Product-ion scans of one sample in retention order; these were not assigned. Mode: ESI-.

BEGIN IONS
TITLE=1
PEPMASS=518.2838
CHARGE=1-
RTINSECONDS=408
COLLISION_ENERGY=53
79.9580 21
81.9536 69
81.9619 11
82.9618 10
83.9579 11
126.0051 4
518.2891 100
END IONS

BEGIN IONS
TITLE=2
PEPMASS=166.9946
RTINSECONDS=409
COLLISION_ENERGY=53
68.9962 100
72.7278 48
85.9820 52
106.5393 58
109.7098 58
END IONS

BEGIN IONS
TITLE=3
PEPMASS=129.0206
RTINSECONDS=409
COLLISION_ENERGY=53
51.0229 54
57.8983 51
83.0842 59
84.9436 100
94.1152 65
107.1395 61
END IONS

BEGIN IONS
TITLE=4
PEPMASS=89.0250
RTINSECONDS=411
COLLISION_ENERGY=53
50.5580 2
57.1733 2
66.3598 2
71.0143 2
87.0094 3
89.0251 100
END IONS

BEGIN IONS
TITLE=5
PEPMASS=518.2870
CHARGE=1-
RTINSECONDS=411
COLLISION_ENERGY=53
62.0587 3
63.0800 3
79.9577 14
81.9537 70
81.9623 10
82.9615 14
83.9533 5
83.9582 11
86.8632 3
91.9922 5
108.9779 7
126.0042 4
518.2882 100
END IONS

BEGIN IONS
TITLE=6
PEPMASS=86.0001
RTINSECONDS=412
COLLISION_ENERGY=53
52.1544 27
58.3919 30
86.0004 100
END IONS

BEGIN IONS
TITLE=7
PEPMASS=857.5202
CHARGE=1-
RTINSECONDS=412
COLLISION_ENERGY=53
70.9910 3
76.0122 4
78.9594 100
95.0593 4
96.9707 5
104.0512 4
122.8570 4
129.1392 4
141.0849 4
143.8128 5
857.5223 13
END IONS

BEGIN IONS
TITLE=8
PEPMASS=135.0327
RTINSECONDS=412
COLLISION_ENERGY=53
65.0147 43
68.0232 35
89.0254 72
92.0263 95
125.9355 39
135.0327 100
END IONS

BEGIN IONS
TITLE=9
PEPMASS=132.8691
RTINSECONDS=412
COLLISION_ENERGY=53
68.9959 100
71.0140 60
84.9157 20
103.1326 18
115.0050 65
132.8693 57
END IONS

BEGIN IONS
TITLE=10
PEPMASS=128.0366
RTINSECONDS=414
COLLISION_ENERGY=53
51.4599 15
52.3845 15
64.3782 17
72.3199 16
77.1577 17
79.1389 15
80.3167 21
85.9867 17
88.0439 17
128.0371 100
END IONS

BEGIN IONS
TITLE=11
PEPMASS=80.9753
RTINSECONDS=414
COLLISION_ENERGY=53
63.0015 100
64.2928 96
65.3654 91
67.2927 96
69.1641 87
71.7932 85
77.6465 99
END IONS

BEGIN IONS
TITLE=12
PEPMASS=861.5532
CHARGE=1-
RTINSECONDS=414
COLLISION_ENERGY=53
78.9594 100
91.9916 8
96.9707 6
279.2331 5
283.2650 8
861.5561 18
END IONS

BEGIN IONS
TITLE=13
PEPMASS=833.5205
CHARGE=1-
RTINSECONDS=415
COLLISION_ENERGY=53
78.9594 100
91.9885 8
91.9949 5
96.9706 6
241.0127 4
255.2331 8
279.2339 5
833.5244 17
END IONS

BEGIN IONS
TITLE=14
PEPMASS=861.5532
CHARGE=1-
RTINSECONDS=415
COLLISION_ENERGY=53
78.9594 100
96.9708 5
241.0127 4
283.2649 4
284.2670 3
END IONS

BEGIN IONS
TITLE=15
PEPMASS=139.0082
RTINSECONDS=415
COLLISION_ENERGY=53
52.6444 6
65.2532 8
80.9656 100
91.9879 31
91.9945 35
96.7536 7
END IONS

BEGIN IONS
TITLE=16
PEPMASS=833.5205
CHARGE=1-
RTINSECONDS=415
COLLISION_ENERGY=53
61.9686 3
78.9594 100
86.0440 3
91.9921 28
96.9705 9
197.8110 3
227.1617 4
255.2338 8
325.9049 4
344.8435 4
344.8887 4
479.5672 4
END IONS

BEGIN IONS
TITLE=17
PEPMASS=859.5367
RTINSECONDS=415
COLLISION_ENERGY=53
78.9594 100
91.9923 4
96.9709 8
166.2172 3
185.1586 3
281.2471 6
422.8462 3
653.6790 3
780.4805 5
859.5310 16
END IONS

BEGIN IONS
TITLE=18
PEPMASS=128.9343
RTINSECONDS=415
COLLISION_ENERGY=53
58.0503 17
65.0335 18
84.9437 31
91.9909 100
END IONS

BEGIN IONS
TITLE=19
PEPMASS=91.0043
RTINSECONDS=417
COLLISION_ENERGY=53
50.8911 81
51.1942 89
55.3591 76
56.7521 82
59.7814 75
62.4553 84
67.2141 77
69.9607 97
81.0983 100
END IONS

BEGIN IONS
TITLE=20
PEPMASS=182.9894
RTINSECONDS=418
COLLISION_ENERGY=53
68.9959 100
112.9871 25
END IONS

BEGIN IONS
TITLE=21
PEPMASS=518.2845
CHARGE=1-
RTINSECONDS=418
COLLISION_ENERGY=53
79.9578 19
80.9657 3
81.9537 73
81.9613 10
82.9616 10
83.9529 6
83.9580 9
108.9782 5
126.0042 5
518.2885 100
END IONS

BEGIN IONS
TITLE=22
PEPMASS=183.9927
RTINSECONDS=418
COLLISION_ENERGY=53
68.9958 100
69.9994 38
70.9453 14
70.9495 11
76.1075 13
112.1525 12
113.9903 13
END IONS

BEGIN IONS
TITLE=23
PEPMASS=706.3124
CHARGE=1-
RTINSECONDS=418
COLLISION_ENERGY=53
79.9577 100
80.9657 13
91.9904 3
93.9738 3
106.9822 8
124.0090 5
271.8686 4
514.2848 69
523.5999 3
601.9362 4
END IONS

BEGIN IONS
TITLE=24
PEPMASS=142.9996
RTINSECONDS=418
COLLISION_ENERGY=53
55.8362 10
56.8650 10
62.9840 11
79.2488 12
81.3886 13
91.9910 100
109.0861 15
117.2283 12
131.1810 15
134.7597 13
END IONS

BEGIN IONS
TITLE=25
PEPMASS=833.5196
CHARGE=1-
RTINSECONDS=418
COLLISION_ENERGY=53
60.0651 3
78.9595 100
91.9876 11
91.9942 17
96.9705 8
403.8694 4
740.9252 5
END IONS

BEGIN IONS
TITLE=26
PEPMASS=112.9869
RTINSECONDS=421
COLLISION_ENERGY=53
68.9958 100
112.9867 3
END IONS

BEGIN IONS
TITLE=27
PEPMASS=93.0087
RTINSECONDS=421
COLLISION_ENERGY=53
53.1867 83
65.4693 94
71.9568 100
END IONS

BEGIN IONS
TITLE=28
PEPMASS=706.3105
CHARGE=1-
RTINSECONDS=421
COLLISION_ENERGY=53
79.9578 100
80.9658 12
91.9874 5
91.9937 9
106.9821 10
124.0087 6
358.1491 3
438.3789 4
514.2844 71
663.5522 3
END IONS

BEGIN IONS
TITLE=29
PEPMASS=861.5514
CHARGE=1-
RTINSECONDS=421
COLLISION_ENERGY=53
65.0863 5
72.9772 4
78.9594 100
81.9606 4
91.9919 7
96.9706 5
153.1839 4
279.2324 4
284.2682 5
415.9948 4
END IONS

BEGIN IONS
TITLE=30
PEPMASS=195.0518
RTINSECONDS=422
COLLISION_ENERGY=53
56.2255 69
63.8672 68
91.9914 100
92.2256 84
100.7650 86
129.1698 75
END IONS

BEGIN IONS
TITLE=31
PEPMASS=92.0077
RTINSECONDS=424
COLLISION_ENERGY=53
50.5620 66
53.2219 72
70.5362 83
85.6505 100
END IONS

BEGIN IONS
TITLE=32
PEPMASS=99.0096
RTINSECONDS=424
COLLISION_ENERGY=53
50.9008 20
60.1328 21
62.2756 19
66.5850 20
91.9870 50
91.9930 100
END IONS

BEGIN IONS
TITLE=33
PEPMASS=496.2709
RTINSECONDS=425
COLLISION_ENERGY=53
74.0012 74
74.0053 70
112.8860 84
407.7531 100
END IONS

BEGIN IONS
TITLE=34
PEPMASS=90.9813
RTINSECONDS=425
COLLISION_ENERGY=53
53.1892 81
53.6690 74
63.3467 100
73.5208 94
80.2758 93
END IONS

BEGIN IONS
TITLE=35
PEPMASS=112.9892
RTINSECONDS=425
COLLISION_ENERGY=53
65.2589 3
68.9959 100
86.7158 4
91.4779 3
END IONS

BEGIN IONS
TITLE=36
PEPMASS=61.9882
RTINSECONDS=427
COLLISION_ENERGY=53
61.9883 100
END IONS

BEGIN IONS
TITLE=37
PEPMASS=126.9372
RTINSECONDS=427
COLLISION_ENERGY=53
50.1118 38
59.1818 40
82.9466 58
91.9893 100
91.9941 79
END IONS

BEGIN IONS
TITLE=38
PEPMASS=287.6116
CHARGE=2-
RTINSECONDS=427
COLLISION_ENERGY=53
73.0535 3
79.9577 83
80.9657 10
84.0343 3
91.9900 14
96.9611 100
106.9825 6
111.2949 4
212.9149 4
222.8972 3
240.1063 3
287.6128 8
300.9677 4
418.6487 4
446.7639 4
478.2642 17
END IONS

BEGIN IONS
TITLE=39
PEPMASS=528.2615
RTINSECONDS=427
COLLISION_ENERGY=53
74.8796 4
79.9577 100
80.9658 12
82.0506 5
91.9888 8
91.9936 10
106.9826 7
124.0091 13
179.1562 5
187.1271 5
356.0879 6
506.8108 5
528.2639 70
END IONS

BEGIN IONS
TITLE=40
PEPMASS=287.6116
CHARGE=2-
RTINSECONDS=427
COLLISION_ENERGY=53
53.5094 4
54.3478 3
54.7938 4
57.7020 4
58.2075 4
79.9578 75
80.9658 6
82.2717 4
86.1317 4
89.8640 4
91.9908 21
96.9610 100
110.5451 6
181.3127 5
287.6114 11
478.2644 15
END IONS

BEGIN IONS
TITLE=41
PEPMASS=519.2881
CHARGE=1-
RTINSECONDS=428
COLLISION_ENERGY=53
53.9258 5
64.0887 6
79.9578 10
81.9537 67
82.9617 9
83.9536 6
83.9584 17
91.9893 32
91.9955 15
519.2910 100
END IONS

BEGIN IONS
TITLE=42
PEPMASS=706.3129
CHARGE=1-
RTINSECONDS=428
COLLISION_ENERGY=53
69.1030 4
79.9578 100
80.9658 16
91.9889 11
91.9947 9
106.9824 9
369.0870 5
479.5795 5
514.2872 10
515.2875 55
END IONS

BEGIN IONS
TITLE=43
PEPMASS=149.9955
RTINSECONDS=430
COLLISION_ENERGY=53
54.7442 75
57.6794 67
63.2339 74
65.1379 65
78.8091 87
106.9530 100
107.2162 71
127.5205 79
130.5370 90
140.1234 83
147.5046 87
END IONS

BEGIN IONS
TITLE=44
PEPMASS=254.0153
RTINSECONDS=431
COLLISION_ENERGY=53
61.9883 100
91.9892 5
END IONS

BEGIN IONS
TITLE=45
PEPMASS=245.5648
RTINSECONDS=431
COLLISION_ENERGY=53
78.4485 7
79.9578 100
87.3803 8
91.9920 40
99.7929 9
104.5282 9
117.1093 9
170.5766 8
END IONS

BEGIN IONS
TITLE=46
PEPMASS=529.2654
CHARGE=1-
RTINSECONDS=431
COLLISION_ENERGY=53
79.9578 100
80.9658 13
106.9821 7
124.0086 6
529.2664 74
END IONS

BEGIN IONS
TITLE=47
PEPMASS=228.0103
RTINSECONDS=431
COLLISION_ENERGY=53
79.9578 100
91.9913 22
106.0443 14
119.0522 14
121.0313 25
130.0434 13
130.1163 10
189.0576 18
END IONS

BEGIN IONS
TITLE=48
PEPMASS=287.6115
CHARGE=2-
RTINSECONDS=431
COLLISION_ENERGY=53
56.1576 4
67.4385 4
70.9285 3
73.7105 4
79.9577 78
80.9656 8
84.4466 4
91.5239 4
96.9611 100
97.5196 4
106.9819 5
160.0551 5
248.3734 4
253.9096 4
312.8462 4
463.4860 5
467.5143 4
480.2790 14
END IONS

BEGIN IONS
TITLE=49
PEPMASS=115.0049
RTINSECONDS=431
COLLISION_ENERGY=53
71.0142 100
80.3578 87
END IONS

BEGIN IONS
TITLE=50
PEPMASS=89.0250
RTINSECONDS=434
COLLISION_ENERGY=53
68.1260 1
71.0140 3
71.1318 1
73.9751 1
89.0251 100
END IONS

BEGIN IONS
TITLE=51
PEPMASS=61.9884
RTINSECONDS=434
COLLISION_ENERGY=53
61.9883 100
END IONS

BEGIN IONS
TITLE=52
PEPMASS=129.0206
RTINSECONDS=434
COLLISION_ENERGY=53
67.0189 39
71.8434 25
78.7114 28
84.9436 100
96.3693 26
98.9922 30
119.3053 27
END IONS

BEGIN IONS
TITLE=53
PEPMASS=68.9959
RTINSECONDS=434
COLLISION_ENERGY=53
69.0096 100
END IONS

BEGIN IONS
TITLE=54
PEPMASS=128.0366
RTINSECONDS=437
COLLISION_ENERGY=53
70.9875 8
85.6140 9
91.9932 10
119.1926 10
128.0367 100
END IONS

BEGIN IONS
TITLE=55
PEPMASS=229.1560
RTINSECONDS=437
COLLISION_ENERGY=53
68.9959 100
112.9871 30
182.9895 8
END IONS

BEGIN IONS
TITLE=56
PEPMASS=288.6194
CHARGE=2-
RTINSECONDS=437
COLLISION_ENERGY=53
79.9578 74
80.9658 7
96.9612 100
106.9821 6
288.6204 15
480.2788 12
481.2832 4
END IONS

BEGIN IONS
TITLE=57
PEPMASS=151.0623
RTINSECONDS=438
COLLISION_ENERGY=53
71.0141 100
91.9918 92
94.9575 38
114.9641 44
END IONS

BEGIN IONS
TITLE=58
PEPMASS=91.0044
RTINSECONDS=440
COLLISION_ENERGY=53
51.6689 65
58.4494 77
67.2125 70
72.9083 100
END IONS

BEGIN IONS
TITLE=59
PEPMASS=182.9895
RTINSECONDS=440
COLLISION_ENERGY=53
68.9958 100
112.9871 24
END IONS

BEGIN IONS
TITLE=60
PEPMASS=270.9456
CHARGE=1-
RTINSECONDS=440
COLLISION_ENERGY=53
78.9193 100
END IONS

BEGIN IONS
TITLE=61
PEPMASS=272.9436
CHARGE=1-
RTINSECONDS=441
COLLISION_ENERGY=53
80.9174 100
END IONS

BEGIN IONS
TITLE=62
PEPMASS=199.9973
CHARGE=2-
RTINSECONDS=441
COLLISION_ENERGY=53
54.5164 7
56.0032 6
79.9578 100
91.9887 17
91.9938 10
119.0515 39
121.0310 53
177.1334 7
198.4795 7
201.8381 7
206.6744 8
207.0792 7
373.5499 9
END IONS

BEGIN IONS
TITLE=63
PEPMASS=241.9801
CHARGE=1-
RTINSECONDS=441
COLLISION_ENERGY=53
52.5421 42
56.3625 44
60.3048 47
61.6121 51
61.9886 84
65.3188 49
73.1925 53
80.9658 100
91.9931 87
END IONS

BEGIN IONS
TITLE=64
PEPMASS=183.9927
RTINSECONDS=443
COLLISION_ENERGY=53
68.9959 100
69.9992 65
91.9878 8
91.9929 17
113.9904 23
140.9716 7
179.1907 7
END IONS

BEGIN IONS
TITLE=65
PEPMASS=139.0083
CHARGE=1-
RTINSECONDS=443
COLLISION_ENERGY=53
80.9656 100
END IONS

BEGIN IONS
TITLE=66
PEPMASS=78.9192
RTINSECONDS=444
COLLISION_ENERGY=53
78.9193 100
END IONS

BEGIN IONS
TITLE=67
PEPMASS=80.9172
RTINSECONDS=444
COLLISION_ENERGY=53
80.9173 100
80.9656 9
END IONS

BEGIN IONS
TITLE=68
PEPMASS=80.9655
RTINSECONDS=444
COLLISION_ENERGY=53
80.9173 100
80.9656 9
END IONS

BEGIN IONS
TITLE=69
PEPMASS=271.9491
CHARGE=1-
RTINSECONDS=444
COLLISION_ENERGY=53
78.9193 100
80.9173 5
91.9916 5
END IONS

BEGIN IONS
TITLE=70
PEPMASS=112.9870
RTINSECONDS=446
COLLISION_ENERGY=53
68.9959 100
112.9874 3
END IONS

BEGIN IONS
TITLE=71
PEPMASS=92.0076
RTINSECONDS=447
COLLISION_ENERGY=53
56.0389 67
70.2827 100
89.4088 96
END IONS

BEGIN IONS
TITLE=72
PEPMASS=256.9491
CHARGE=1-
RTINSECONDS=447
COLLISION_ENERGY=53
59.0137 4
80.9173 100
87.0095 14
91.9908 7
175.0257 4
185.1983 3
END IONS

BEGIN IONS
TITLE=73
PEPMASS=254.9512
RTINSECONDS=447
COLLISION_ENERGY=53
61.9883 33
78.9193 100
80.9173 63
87.0095 20
113.9890 3
115.0061 4
158.1193 3
175.0260 7
251.1751 3
END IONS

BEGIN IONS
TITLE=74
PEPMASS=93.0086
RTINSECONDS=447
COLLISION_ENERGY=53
54.3140 35
60.2281 31
63.8488 31
65.0147 77
86.5069 37
93.0107 100
END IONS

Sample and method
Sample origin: Mus musculus
Acquired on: Thermo Q Exactive Orbitrap
Material: duodenum intestinal content
Run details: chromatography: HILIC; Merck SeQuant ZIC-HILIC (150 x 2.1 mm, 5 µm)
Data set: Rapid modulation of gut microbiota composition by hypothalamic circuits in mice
